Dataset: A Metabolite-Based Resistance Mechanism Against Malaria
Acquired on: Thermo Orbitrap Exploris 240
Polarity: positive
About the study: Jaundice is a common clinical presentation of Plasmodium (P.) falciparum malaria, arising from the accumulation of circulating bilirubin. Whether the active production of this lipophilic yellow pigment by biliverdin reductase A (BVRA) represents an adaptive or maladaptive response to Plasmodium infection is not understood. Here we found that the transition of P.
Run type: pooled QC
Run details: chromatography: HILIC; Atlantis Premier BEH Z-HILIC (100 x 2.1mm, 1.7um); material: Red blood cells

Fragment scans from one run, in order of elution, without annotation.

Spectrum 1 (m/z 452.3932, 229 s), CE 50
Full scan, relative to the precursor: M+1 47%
89.060:1000;63.584:717;132.339:689;56.380:674;68.874:613;135.061:583

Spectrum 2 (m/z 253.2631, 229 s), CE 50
253.265:1000;83.937:301;53.171:262;78.807:242;79.293:234;147.681:225;153.245:220

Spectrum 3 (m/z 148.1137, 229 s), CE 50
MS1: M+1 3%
148.114:1000;60.081:223;45.033:123;89.041:106;86.041:33

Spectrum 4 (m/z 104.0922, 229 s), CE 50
60.081:1000;45.033:257;58.065:108;42.034:56

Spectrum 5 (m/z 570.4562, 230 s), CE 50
249.994:1000;95.635:920;94.652:826;94.840:789;62.596:743;104.467:741;126.440:712;74.405:711;
94.803:706

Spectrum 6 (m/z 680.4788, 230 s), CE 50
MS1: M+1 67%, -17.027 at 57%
399.423:1000;397.069:973;388.897:862;301.111:855

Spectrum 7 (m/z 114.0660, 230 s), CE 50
114.066:1000;44.049:823;68.049:94;40.016:89

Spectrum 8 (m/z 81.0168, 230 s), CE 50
81.017:1000;48.511:211;67.301:193;57.510:182;60.279:180

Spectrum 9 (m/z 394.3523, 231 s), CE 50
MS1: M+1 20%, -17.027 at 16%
92.979:1000;394.347:915;96.410:796;54.502:745;133.792:729;173.249:700

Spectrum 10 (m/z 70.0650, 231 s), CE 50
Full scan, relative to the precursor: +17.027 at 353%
70.065:1000;43.292:241

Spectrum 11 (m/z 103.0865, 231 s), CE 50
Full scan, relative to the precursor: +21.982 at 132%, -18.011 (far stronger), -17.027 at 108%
60.081:1000;41.515:309;43.132:303;95.043:292;47.086:284;86.157:255

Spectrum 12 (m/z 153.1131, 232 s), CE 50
108.645:1000;55.720:941;103.555:896
